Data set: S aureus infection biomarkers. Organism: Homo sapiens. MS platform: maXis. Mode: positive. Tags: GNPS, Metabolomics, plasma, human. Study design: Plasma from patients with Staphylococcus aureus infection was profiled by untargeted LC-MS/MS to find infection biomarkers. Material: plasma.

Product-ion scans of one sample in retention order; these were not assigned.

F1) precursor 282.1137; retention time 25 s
# mz	rel. int. [%]
100.0719	4
107.0592	7
110.0687	32
122.0714	23
123.0770	100
124.0833	21
125.0862	6
137.0829	4
139.0954	10
144.0444	7
151.0574	7
189.1137	4
204.1133	6
219.1200	5
221.1388	6
223.0977	4
251.1504	5
253.1101	8

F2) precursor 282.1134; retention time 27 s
# mz	rel. int. [%]
107.0591	5
110.0688	40
122.0699	15
123.0768	100
124.0849	40
125.0893	5
137.0821	11
139.0972	8
144.0457	9
151.0593	20
163.0940	4
189.1129	4
198.1110	4
204.1119	10
221.0188	4
221.1415	8
223.1031	4
253.1107	10

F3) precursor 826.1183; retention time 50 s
# mz	rel. int. [%]
144.0788	1
146.0585	4
188.0686	46
189.0721	6
205.0955	11
206.0968	2
227.0774	2
477.9961	1
540.0156	3
622.0293	100
623.0359	12
624.0337	4
643.9885	2
644.0216	2

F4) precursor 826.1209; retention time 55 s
# mz	rel. int. [%]
118.0672	2
132.0799	2
144.0792	1
146.0588	2
188.0195	1
188.0691	53
189.0719	4
205.0990	11
206.0985	2
227.0771	2
478.0040	1
540.0026	2
558.0150	1
621.9006	2
622.0292	100
623.0315	15
624.0358	3
644.0103	5

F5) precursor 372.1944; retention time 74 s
# mz	rel. int. [%]
94.0636	35
102.0369	37
116.0516	16
121.0868	33
122.0593	63
126.0355	38
152.0498	25
154.0295	52
154.0829	95
156.0790	19
171.0579	81
173.0733	18
175.0899	43
198.0559	56
202.1433	19
230.0840	100
232.1006	34
234.1152	21

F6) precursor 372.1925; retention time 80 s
# mz	rel. int. [%]
94.0638	51
102.0349	40
121.0503	23
121.0862	19
122.0578	64
126.0349	44
152.0512	23
154.0294	52
154.0676	75
154.0827	64
156.0451	20
156.0826	21
171.0571	92
175.0886	61
198.0559	53
230.0829	100
232.0968	38
234.1124	24

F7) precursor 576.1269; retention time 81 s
# mz	rel. int. [%]
105.0307	8
174.0211	10
192.0323	12
210.0424	52
218.0081	19
228.0547	24
236.0238	33
254.0316	100
255.0367	12
272.0384	14
309.0953	5
327.1003	27
345.1115	16
371.0897	6
397.0673	28
398.0768	8
415.0754	34
416.0843	8

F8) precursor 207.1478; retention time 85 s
# mz	rel. int. [%]
93.0544	18
97.0098	16
98.0175	29
100.0173	26
102.0362	38
111.0116	23
112.0221	34
113.0271	18
114.0353	26
118.0628	27
119.0715	16
120.0788	100
121.0496	17
126.0345	22
139.0066	40
140.0151	32
164.0706	18
165.0751	23

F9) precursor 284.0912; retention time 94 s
# mz	rel. int. [%]
91.0547	100
97.9926	41
124.0064	41
142.0203	28
160.0281	62
185.0206	27
188.0414	21
200.0407	20
203.0312	33
206.0445	24
218.0488	28
221.0450	46
224.0610	20
236.0587	39
259.0742	58
260.0601	36
277.0851	50
278.0855	20

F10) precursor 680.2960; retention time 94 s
# mz	rel. int. [%]
102.0360	8
122.0582	10
143.1164	6
154.0853	100
155.0884	7
171.0576	16
175.0888	89
176.0932	9
180.0993	6
198.1097	14
202.1428	13
230.0843	36
232.0979	9
234.1160	21
277.0862	6
372.1938	59
373.1959	12
567.1760	10

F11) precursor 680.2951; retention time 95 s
# mz	rel. int. [%]
102.0347	8
122.0590	11
130.0500	10
143.1172	14
154.0855	99
155.0888	9
171.0586	13
175.0895	100
176.0929	8
180.1001	7
198.1107	12
202.1437	12
230.0837	31
231.0857	7
234.1141	19
277.0834	9
372.1924	52
373.1944	11

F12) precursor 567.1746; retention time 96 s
# mz	rel. int. [%]
192.0340	4
206.0485	6
210.0439	3
224.0631	5
236.0549	4
259.0740	59
260.0561	7
270.0759	3
277.0824	100
278.0888	12
279.0872	3
295.0947	5
303.0683	14
321.0838	4
344.1255	19
345.1177	6
352.1040	3
479.1931	4

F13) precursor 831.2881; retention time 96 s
# mz	rel. int. [%]
259.0754	34
260.0675	5
277.0867	77
278.0917	15
344.1264	47
345.1324	12
395.1288	12
435.1160	4
449.1423	4
479.1947	32
480.1898	6
505.1710	5
523.1890	21
524.1935	4
549.1747	4
567.1765	100
568.1791	29
569.1796	5

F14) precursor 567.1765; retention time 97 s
# mz	rel. int. [%]
115.9947	6
130.0470	3
188.0335	5
192.0366	3
206.0474	10
210.0431	6
224.0625	4
236.0574	7
259.0746	61
260.0742	10
277.0845	100
278.0868	15
287.0958	5
295.0960	5
303.0707	15
344.1207	12
345.1207	5
567.1808	6

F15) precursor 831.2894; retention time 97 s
# mz	rel. int. [%]
259.0751	30
277.0844	81
278.0863	16
287.0972	5
303.0578	5
321.0781	6
344.1268	37
345.1270	10
395.1280	8
435.1160	7
462.1660	8
479.1972	23
480.2013	5
505.1728	4
523.1839	20
567.1769	100
568.1758	23
569.1804	9

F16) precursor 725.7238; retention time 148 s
# mz	rel. int. [%]
83.0474	8
100.0743	100
100.1095	58
101.1117	10
118.0845	20
127.0785	8
144.1005	87
145.1025	14
155.1190	9
185.1299	16
240.0640	9
242.0792	24
253.0471	8
285.0806	7
299.1714	14
303.0956	19
329.0789	32
330.0802	6

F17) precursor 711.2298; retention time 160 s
# mz	rel. int. [%]
106.0633	100
143.0793	14
248.1386	54
249.1483	13
260.0670	33
269.0602	24
276.1344	48
277.0296	12
299.0662	14
313.0842	18
322.1216	22
344.0930	20
356.0884	32
374.1040	22
435.1296	15
461.1060	18
477.1482	20
551.1432	22

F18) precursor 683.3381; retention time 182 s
# mz	rel. int. [%]
110.0694	16
121.0270	15
126.0538	38
138.0541	42
144.0647	39
167.0329	21
178.0475	15
186.0766	44
197.0416	50
204.0877	55
215.0524	16
239.1104	15
256.0818	24
274.0907	100
290.1543	15
292.1010	36
308.1712	27
622.0263	24

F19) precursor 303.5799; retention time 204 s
# mz	rel. int. [%]
106.0618	29
114.0355	100
115.0841	17
146.0616	10
153.0325	15
160.0415	64
171.0435	15
178.0831	12
188.0694	12
189.0533	40
199.0344	13
207.0636	35
213.1005	21
216.0642	15
217.0465	27
241.0986	28
247.0450	10
265.0446	15

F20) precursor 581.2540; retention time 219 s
# mz	rel. int. [%]
122.0715	12
144.0457	14
145.0487	6
169.0682	7
187.0724	39
201.0679	6
220.0952	8
224.0880	7
248.0575	6
265.1096	37
276.1299	7
283.1193	100
284.1254	10
285.1139	7
299.1364	38
300.1447	7
333.0831	11
426.0204	8

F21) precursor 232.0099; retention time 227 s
# mz	rel. int. [%]
105.0441	9
133.0353	13
134.0459	100
135.0486	8
149.0335	74
150.0417	27
164.0027	10
165.0089	12
174.0861	7
181.0076	18
182.0138	10
184.0432	20
199.0327	32
200.0365	59
201.0350	9
213.0979	7
215.0066	14
232.0092	15

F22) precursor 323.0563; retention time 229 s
# mz	rel. int. [%]
153.0680	10
167.0514	9
168.0569	29
181.0647	15
182.0741	20
183.0795	69
184.0778	10
185.0581	24
196.0519	67
197.0578	12
199.0712	10
211.0747	27
212.0789	24
213.0525	67
214.0557	16
228.0731	23
243.1007	100
244.1035	23

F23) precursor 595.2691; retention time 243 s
# mz	rel. int. [%]
122.0690	19
139.0925	6
144.0467	35
185.0517	5
185.0948	5
224.0840	6
253.1106	6
265.1115	41
266.1151	7
267.1076	6
283.1209	100
284.1223	15
285.1223	5
285.1575	5
299.1107	4
313.1529	51
314.1557	18
554.2523	4

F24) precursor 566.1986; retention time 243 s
# mz	rel. int. [%]
141.0691	5
143.0835	2
169.0636	15
170.0671	2
171.0777	1
187.0735	100
188.0770	13
204.0992	1
363.1075	4

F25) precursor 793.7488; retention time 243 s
# mz	rel. int. [%]
169.1355	19
183.1482	47
185.0923	18
211.1434	31
213.0850	100
214.0886	16
231.0588	16
284.1227	57
298.1698	15
328.1139	10
339.2005	26
340.2060	11
425.1322	12
443.1411	18
514.1830	24
515.1890	12
763.9335	23
764.4263	13

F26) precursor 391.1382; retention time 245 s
# mz	rel. int. [%]
143.0831	3
149.0211	6
153.0693	4
157.1055	4
167.0724	3
170.0724	11
171.0819	4
185.0947	100
186.0989	20
198.9720	3
199.0048	3
199.9902	3
217.0892	3
227.1038	3
234.0223	3
247.0504	12
255.1482	3
257.1118	3

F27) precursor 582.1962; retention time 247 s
# mz	rel. int. [%]
122.0705	21
141.0687	12
159.0375	30
169.0606	25
184.0744	32
201.0890	100
202.0861	76
203.0891	13
265.1120	22
283.1194	56
284.1269	15
299.1342	32
377.1230	33
388.1504	75
389.1515	21
406.1614	64
407.1650	23
582.1977	40

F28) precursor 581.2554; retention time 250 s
# mz	rel. int. [%]
106.0645	3
122.0694	12
123.0752	3
139.0970	4
144.0455	25
145.0492	2
224.0816	3
253.1082	2
255.1257	2
265.1091	44
266.1108	6
267.1097	2
271.1374	2
283.1200	100
284.1224	14
285.1177	4
299.1370	29
300.1425	5

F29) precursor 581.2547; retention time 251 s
# mz	rel. int. [%]
106.0626	16
122.0692	14
144.0454	25
158.0779	4
160.0419	4
178.0847	4
201.0829	8
224.0848	4
253.1120	5
265.1109	49
266.1106	8
283.1213	100
284.1224	22
285.1177	9
299.1377	38
300.1429	5
333.0914	7
388.1501	4

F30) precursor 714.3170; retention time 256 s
# mz	rel. int. [%]
102.0361	9
122.0592	7
143.1177	13
154.0848	100
171.0580	20
173.0750	9
175.0881	96
176.0912	13
180.0997	8
198.1110	14
199.1163	6
202.1410	8
230.0828	27
234.1174	14
299.1390	12
372.1917	68
373.1935	13
374.1963	8

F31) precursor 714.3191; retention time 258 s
# mz	rel. int. [%]
143.1200	9
154.0841	100
155.0874	7
171.0574	7
173.0755	9
175.0896	86
198.1086	19
202.1436	12
230.0823	34
232.0980	14
234.1156	18
235.1200	7
299.1373	19
337.1125	19
337.2507	6
369.1402	26
372.1938	64
373.1939	12

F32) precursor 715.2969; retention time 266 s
# mz	rel. int. [%]
175.0879	1
325.1282	1
337.1143	100
338.1176	18
339.1190	2
369.1405	56
370.1450	11
371.1449	1

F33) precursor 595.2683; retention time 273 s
# mz	rel. int. [%]
106.0608	2
122.0689	13
123.0755	4
139.0955	3
144.0465	22
167.0900	2
192.0776	2
207.0905	2
224.0846	3
253.1122	4
265.1104	38
266.1127	7
283.1210	100
284.1235	14
285.1148	7
313.1530	37
314.1580	9
383.1180	2

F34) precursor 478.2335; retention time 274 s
# mz	rel. int. [%]
148.0739	3
165.0708	3
166.0770	12
167.0786	3
201.0447	100
202.0488	12
203.0424	19
238.1099	2
273.1212	3
297.1220	24
298.1255	4
299.1343	2
332.1754	3
345.1786	2
386.1924	2
404.1982	3
405.2001	3
478.2309	20

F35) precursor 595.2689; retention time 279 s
# mz	rel. int. [%]
122.0703	11
139.0954	3
144.0459	21
167.0915	2
224.0838	4
248.0843	3
253.1113	3
265.1107	44
266.1119	7
267.1090	4
283.1209	100
284.1228	16
285.1169	6
299.1369	8
313.1532	38
314.1544	9
467.2342	3
582.2593	5

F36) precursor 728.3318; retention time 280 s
# mz	rel. int. [%]
102.0362	6
122.0570	8
154.0846	100
155.0876	7
171.0575	15
175.0879	98
176.0932	7
180.1005	6
198.0590	5
198.1110	15
202.1432	10
230.0865	32
231.0866	5
234.1156	21
313.1533	22
314.1594	8
372.1933	56
373.1983	10

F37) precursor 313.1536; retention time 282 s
# mz	rel. int. [%]
136.0748	79
148.0737	35
150.0909	44
174.0897	37
186.0893	43
199.0863	33
203.1171	33
213.1018	49
225.1014	48
226.1064	38
227.1157	47
231.1102	56
239.1168	54
241.1314	37
243.1122	100
255.1125	40
269.1292	61
287.1383	46

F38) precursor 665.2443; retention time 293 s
# mz	rel. int. [%]
187.0873	22
188.0703	31
205.0956	29
233.0899	60
255.1128	13
291.0992	17
299.1017	17
299.1349	15
315.0973	100
315.1320	94
316.1021	23
316.1440	13
317.1069	16
333.1094	16
333.1396	13
337.0758	13
511.1870	12
529.2109	21

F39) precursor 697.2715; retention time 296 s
# mz	rel. int. [%]
115.0377	17
148.0701	15
190.0843	60
191.0776	31
205.0940	30
216.0999	19
231.1127	15
233.0893	20
271.1064	15
317.1125	26
329.1133	100
330.1182	18
333.1432	89
457.1588	21
475.1693	36
493.1815	20
511.1996	28
529.2001	21

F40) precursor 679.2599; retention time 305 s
# mz	rel. int. [%]
115.0384	14
187.0850	4
188.0705	21
205.0951	9
232.0830	6
233.0911	24
234.0958	4
253.0958	4
269.0931	5
297.0887	17
305.1122	11
315.1319	60
316.1347	11
329.1106	100
330.1130	19
347.1178	7
425.1345	5
457.1593	10

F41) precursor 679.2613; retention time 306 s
# mz	rel. int. [%]
115.0341	15
187.0860	10
188.0700	31
189.0722	8
205.0986	16
233.0905	29
287.1365	8
297.0859	14
299.1401	8
301.1151	10
305.1087	12
313.1523	9
315.1353	57
316.1401	14
317.1446	8
329.1114	100
330.1175	20
355.0933	12

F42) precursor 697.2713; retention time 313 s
# mz	rel. int. [%]
172.0779	12
190.0854	20
207.1141	13
216.0999	16
233.0889	18
299.0991	13
317.1093	13
329.1118	100
330.1156	25
333.1390	35
359.1277	13
511.1987	30
512.1999	12
529.2037	30
530.2094	15
543.2228	14
547.2184	13
601.2252	13

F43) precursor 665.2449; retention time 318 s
# mz	rel. int. [%]
188.0676	18
205.0987	20
232.0892	8
233.0861	18
234.0981	10
255.1140	14
284.1244	8
299.1353	77
300.1414	26
301.1190	10
313.1526	100
314.1159	10
314.1564	14
315.0963	20
315.1298	24
413.1693	9
441.1629	20
622.0308	13

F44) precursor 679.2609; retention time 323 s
# mz	rel. int. [%]
187.0854	7
188.0684	31
205.0965	11
233.0914	33
269.1278	13
297.1231	12
301.1539	18
315.0972	29
315.1318	33
316.1340	7
329.1133	61
329.1484	100
330.1192	12
330.1503	21
439.1490	7
457.1634	14
511.1926	7
529.2065	7

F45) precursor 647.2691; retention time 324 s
# mz	rel. int. [%]
190.0831	9
191.0897	3
271.1071	4
271.1418	7
284.1170	3
299.1373	100
300.1399	17
313.1539	27
314.1585	6
315.1333	4
317.1115	4
327.1351	7
331.1251	5
359.1596	4
413.1696	3
441.1645	15
442.1653	3
443.1822	6

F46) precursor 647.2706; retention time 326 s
# mz	rel. int. [%]
148.0745	4
190.0845	8
255.1113	9
273.1207	4
287.1374	4
299.1369	100
300.1421	21
301.1233	6
301.1545	4
302.1189	4
313.1521	25
314.1556	5
327.1322	9
329.1453	5
441.1643	11
442.1655	5
443.1786	12
647.2722	17

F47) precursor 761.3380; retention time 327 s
# mz	rel. int. [%]
184.0718	26
241.1299	12
242.1337	5
299.1379	44
300.1406	8
301.1523	11
313.1520	100
314.1548	24
339.1261	5
443.1808	18
444.1884	5
457.1567	17
461.1935	38
462.1939	11
475.1704	70
476.1734	16
477.1809	23
744.3239	7

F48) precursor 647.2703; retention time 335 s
# mz	rel. int. [%]
190.0848	7
205.0961	6
255.1115	9
271.1427	3
283.1068	3
285.1222	5
286.1292	5
299.1376	100
300.1412	19
301.1172	10
327.1324	9
329.1481	5
331.1277	3
413.1700	4
441.1646	13
442.1691	4
443.1802	11
647.2703	30

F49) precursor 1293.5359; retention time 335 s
# mz	rel. int. [%]
299.1373	17
300.1393	4
301.1185	2
329.1505	1
441.1641	4
442.1658	2
443.1798	5
444.1844	2
515.2255	2
629.2654	1
647.2701	100
648.2736	36
649.2767	8

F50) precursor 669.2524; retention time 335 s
# mz	rel. int. [%]
277.1290	17
278.1343	12
299.1365	23
305.1276	11
321.1217	23
322.1305	14
350.1183	13
371.1212	23
405.1443	13
419.1520	91
420.1669	17
463.1476	36
464.1524	92
465.1608	100
466.1677	45
481.1242	12
622.0190	23
647.2651	12

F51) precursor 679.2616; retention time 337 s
# mz	rel. int. [%]
115.0364	13
188.0669	30
205.0964	21
229.0947	12
233.0907	21
269.0926	19
269.1300	13
297.0873	17
299.1394	14
305.1085	13
313.1539	12
315.1330	35
329.1120	100
329.1482	31
330.1111	13
511.2009	14
528.1962	11
529.2063	17

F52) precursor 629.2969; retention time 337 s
# mz	rel. int. [%]
202.0884	7
255.1138	8
285.1169	8
299.1388	12
300.1452	6
311.1358	16
312.1430	5
313.0909	6
313.1529	100
314.1572	25
315.1671	12
317.1506	5
325.1545	13
327.1699	17
595.2552	12
597.2672	8
613.2589	14
627.3146	11

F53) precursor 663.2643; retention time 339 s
# mz	rel. int. [%]
184.0707	43
188.0700	18
232.0859	9
233.0926	10
243.1150	11
255.1133	14
267.0820	11
283.1105	17
297.1228	12
299.1357	100
300.1403	26
303.1588	9
313.1553	54
315.0962	16
329.1493	33
330.1231	10
457.1974	10
459.2153	19

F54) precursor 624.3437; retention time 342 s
# mz	rel. int. [%]
255.2090	9
256.2106	3
273.2176	2
289.9390	2
331.9534	2
351.9581	2
393.9681	3
395.9652	1
413.9732	2
415.9708	2
455.9880	3
466.2939	2
475.9925	4
477.9892	6
540.0054	13
541.0074	2
558.0148	6
622.0278	100

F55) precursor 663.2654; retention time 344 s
# mz	rel. int. [%]
184.0723	3
205.0958	4
233.0976	3
255.1146	4
270.1055	3
283.1077	3
284.1143	4
285.1257	3
299.1378	100
300.1411	21
301.1436	4
313.1559	10
326.1227	10
327.1323	6
329.1495	4
442.1738	4
443.1826	6
663.2705	4

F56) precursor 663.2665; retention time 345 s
# mz	rel. int. [%]
184.0699	6
205.0954	5
255.1086	7
283.1069	6
285.1259	4
287.1350	7
299.1388	100
300.1426	19
301.1516	6
313.1513	18
315.0969	5
326.1245	12
327.1244	5
327.1653	5
329.1492	6
442.1784	6
443.1758	5
661.4073	5

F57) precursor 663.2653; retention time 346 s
# mz	rel. int. [%]
188.0688	6
190.0858	6
229.0949	6
255.1116	10
271.1086	7
285.1238	6
286.1287	5
299.1373	100
300.1418	21
301.1183	11
313.1523	17
315.0972	9
327.1346	8
327.1716	7
329.1494	14
455.1815	10
457.1917	9
661.2845	21

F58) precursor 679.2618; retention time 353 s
# mz	rel. int. [%]
162.0536	6
188.0681	38
232.0819	8
233.0913	26
255.1129	6
269.0910	8
269.1271	14
291.0962	7
297.1209	13
301.1532	21
313.1527	6
315.0965	43
316.1000	8
329.1482	100
330.1504	24
333.1054	10
543.2230	15
601.2251	7

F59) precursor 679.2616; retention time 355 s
# mz	rel. int. [%]
162.0555	7
188.0692	31
205.0955	10
232.0833	6
233.0901	33
269.0906	7
269.1275	14
291.0979	9
297.1225	13
301.1528	22
313.1483	7
315.0968	57
316.0997	8
329.1472	100
330.1511	23
333.1053	8
543.2227	12
601.2284	9

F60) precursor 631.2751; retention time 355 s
# mz	rel. int. [%]
241.0933	8
255.1120	41
281.1270	8
283.1064	40
284.1131	11
285.1217	10
299.1365	100
300.1390	12
301.1149	20
313.1117	9
313.1526	92
314.1565	21
315.1306	16
327.1352	7
327.1707	22
331.1295	10
441.1707	7
631.2780	20
